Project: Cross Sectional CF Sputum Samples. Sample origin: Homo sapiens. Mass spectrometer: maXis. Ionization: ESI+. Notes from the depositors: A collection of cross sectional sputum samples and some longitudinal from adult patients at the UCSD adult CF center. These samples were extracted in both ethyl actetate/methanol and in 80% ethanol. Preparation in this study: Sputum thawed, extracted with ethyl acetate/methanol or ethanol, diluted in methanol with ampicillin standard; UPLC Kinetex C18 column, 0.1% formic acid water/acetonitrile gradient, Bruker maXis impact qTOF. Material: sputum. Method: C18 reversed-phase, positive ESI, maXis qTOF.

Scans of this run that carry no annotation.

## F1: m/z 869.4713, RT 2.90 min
156.082:11; 216.104:9; 226.125:8; 244.161:18; 246.180:9; 288.143:8; 329.145:11; 358.204:9; 359.214:10; 366.137:9
474.269:13; 483.279:8; 824.408:8; 869.472:100

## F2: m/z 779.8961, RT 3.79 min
86.094:52; 120.086:43; 187.105:52; 229.118:50; 229.157:100; 238.131:58; 243.134:52; 415.235:47; 621.704:44; 776.379:51
776.438:53; 777.413:69; 778.339:59; 779.894:100

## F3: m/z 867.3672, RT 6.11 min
86.097:8; 185.088:7; 209.112:6; 217.083:7; 219.111:7; 437.189:12; 453.166:100; 454.171:29; 454.231:7; 455.174:9
612.237:7; 657.311:6; 721.301:6; 746.971:6

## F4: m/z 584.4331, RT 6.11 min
129.104:46; 185.164:10; 186.150:15; 214.039:12; 214.190:13; 249.123:10; 307.970:11; 437.191:100; 438.192:38; 439.202:16
456.192:10; 458.279:10; 464.226:11; 567.414:12

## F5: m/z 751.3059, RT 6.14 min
120.083:12; 173.129:8; 192.076:7; 284.148:7; 392.290:8; 437.190:100; 437.294:9; 438.196:25; 440.196:7; 478.277:7
554.298:7; 596.997:7; 606.682:8; 641.345:7

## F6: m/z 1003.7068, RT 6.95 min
104.107:22; 157.063:16; 185.070:13; 480.350:16; 482.356:31; 502.309:14; 504.336:21; 505.442:14; 522.355:100; 523.358:33
524.360:19; 544.336:50; 545.344:31; 661.238:14

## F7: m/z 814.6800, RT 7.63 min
87.977:8; 125.000:13; 168.027:8; 184.073:100; 184.116:9; 204.083:12; 207.997:24; 239.239:9; 274.094:10; 357.009:9
383.073:9; 510.281:10; 605.537:12; 751.525:11

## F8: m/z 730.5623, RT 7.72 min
147.125:11; 184.073:100; 185.079:12; 186.082:11; 217.103:11; 245.220:13; 337.278:17; 340.291:13; 355.159:10; 388.229:12
544.437:11; 589.549:11; 590.572:15; 591.617:11

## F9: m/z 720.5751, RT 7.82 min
123.119:10; 148.113:10; 148.886:9; 184.072:100; 227.245:12; 339.280:12; 413.039:9; 466.512:9; 493.040:10; 536.325:10
550.491:10; 568.234:11; 577.521:9; 666.487:10

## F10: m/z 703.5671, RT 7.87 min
87.047:7; 152.156:7; 184.073:100; 185.082:7; 186.074:11; 244.088:6; 265.246:6; 300.932:7; 325.143:7; 339.289:19
340.288:11; 360.144:6; 364.268:11; 538.916:6

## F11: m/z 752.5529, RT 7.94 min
95.088:15; 111.081:16; 135.083:15; 184.072:100; 269.224:17; 361.270:37; 363.290:45; 372.230:17; 389.296:15; 392.289:22
401.266:20; 607.557:16; 709.503:23; 711.004:15

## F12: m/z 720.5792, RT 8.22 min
109.104:11; 124.998:13; 160.031:10; 164.005:12; 167.139:10; 184.073:100; 185.102:15; 186.074:12; 329.235:10; 337.101:11
354.265:10; 365.134:12; 578.515:10; 718.567:18

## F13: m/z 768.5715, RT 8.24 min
164.008:20; 184.074:100; 185.079:25; 194.998:20; 561.525:13; 575.519:24; 625.535:13; 639.599:14; 707.473:12; 710.531:16
725.547:13; 726.574:15; 765.536:12; 768.568:12

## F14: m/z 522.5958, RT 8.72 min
85.010:12; 128.953:9; 135.012:11; 136.071:13; 152.021:12; 184.077:9; 194.016:11; 270.313:11; 292.152:8; 309.137:9
351.222:9; 365.381:12; 401.172:8; 522.600:100

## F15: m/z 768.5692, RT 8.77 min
135.006:10; 146.981:10; 164.009:11; 184.074:100; 185.079:10; 195.004:9; 279.274:9; 385.044:6; 577.516:7; 605.537:8
707.484:9; 709.505:14; 725.511:8; 768.574:11

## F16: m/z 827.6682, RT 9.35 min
104.107:9; 109.104:10; 139.985:8; 140.063:8; 184.073:100; 185.077:15; 186.088:8; 295.106:10; 376.993:10; 423.373:8
645.477:8; 766.580:14; 767.563:10; 769.504:13

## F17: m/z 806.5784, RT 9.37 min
95.090:5; 104.107:6; 146.983:18; 184.073:100; 208.000:15; 489.221:5; 603.539:6; 621.486:8; 625.515:11; 628.527:8
744.485:5; 745.495:5; 804.539:9; 804.598:6

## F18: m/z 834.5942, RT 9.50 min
123.100:18; 146.982:49; 147.019:18; 184.074:100; 184.886:17; 207.996:20; 289.999:18; 311.150:17; 437.923:17; 630.553:18
651.533:37; 766.567:19; 777.563:24; 834.591:23

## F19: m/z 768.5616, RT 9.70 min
106.859:5; 120.970:7; 146.981:10; 164.011:11; 184.073:100; 185.074:10; 577.520:6; 583.506:4; 627.533:11; 707.493:10
708.508:7; 725.519:5; 766.573:10; 768.565:13

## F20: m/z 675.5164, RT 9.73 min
87.064:5; 123.853:5; 132.984:4; 163.150:4; 204.113:5; 263.233:5; 284.776:4; 287.338:5; 309.203:4; 321.240:12
377.265:9; 413.273:4; 631.178:4; 675.518:100

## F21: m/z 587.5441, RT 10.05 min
104.104:11; 150.062:30; 159.139:13; 166.082:12; 184.892:11; 283.260:13; 285.812:12; 324.355:11; 346.772:13; 357.143:13
441.290:12; 554.167:11; 571.902:13; 587.549:100

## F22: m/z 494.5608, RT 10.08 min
134.999:9; 149.016:7; 184.882:8; 223.193:6; 226.945:13; 228.229:10; 242.847:10; 270.156:7; 273.046:8; 309.101:8
348.291:7; 407.261:8; 426.035:8; 494.564:100

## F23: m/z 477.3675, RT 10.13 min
82.946:89; 87.045:82; 134.010:85; 135.004:100; 151.011:94; 153.006:79; 162.049:80; 184.888:96; 191.020:83; 228.268:85
324.334:86; 334.159:80; 367.653:93; 456.367:90

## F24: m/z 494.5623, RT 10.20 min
75.954:10; 85.099:13; 95.090:15; 162.059:11; 184.889:12; 242.279:11; 263.839:11; 268.301:12; 277.099:15; 345.212:11
389.245:12; 426.180:13; 492.548:26; 494.563:100

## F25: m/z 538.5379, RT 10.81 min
109.098:20; 123.117:19; 200.952:20; 210.122:20; 268.944:20; 281.290:87; 282.278:100; 282.331:20; 299.304:100; 300.308:34
337.800:23; 395.922:21; 536.612:80; 538.540:23

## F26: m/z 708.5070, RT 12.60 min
185.072:17; 274.962:18; 345.866:17; 348.044:16; 370.930:16; 449.854:18; 495.261:69; 551.327:100; 552.332:34; 607.390:75
608.398:77; 663.458:43; 664.449:58; 665.465:20

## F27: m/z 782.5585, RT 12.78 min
121.000:16; 122.074:16; 124.087:100; 147.014:19; 164.990:15; 184.077:57; 216.924:17; 226.999:17; 283.123:18; 495.466:16
578.523:18; 601.619:16; 723.478:22; 782.549:17

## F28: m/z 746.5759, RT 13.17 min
96.927:10; 184.074:100; 200.951:10; 216.927:15; 226.947:35; 270.975:10; 329.240:11; 336.924:11; 362.939:12; 410.918:10
603.533:13; 605.550:69; 606.555:23; 607.557:12

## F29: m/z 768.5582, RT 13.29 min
83.116:13; 86.096:12; 146.980:16; 164.010:15; 184.074:100; 195.002:11; 226.952:33; 243.929:10; 362.928:23; 443.866:11
606.544:11; 627.555:13; 709.512:12; 725.501:16
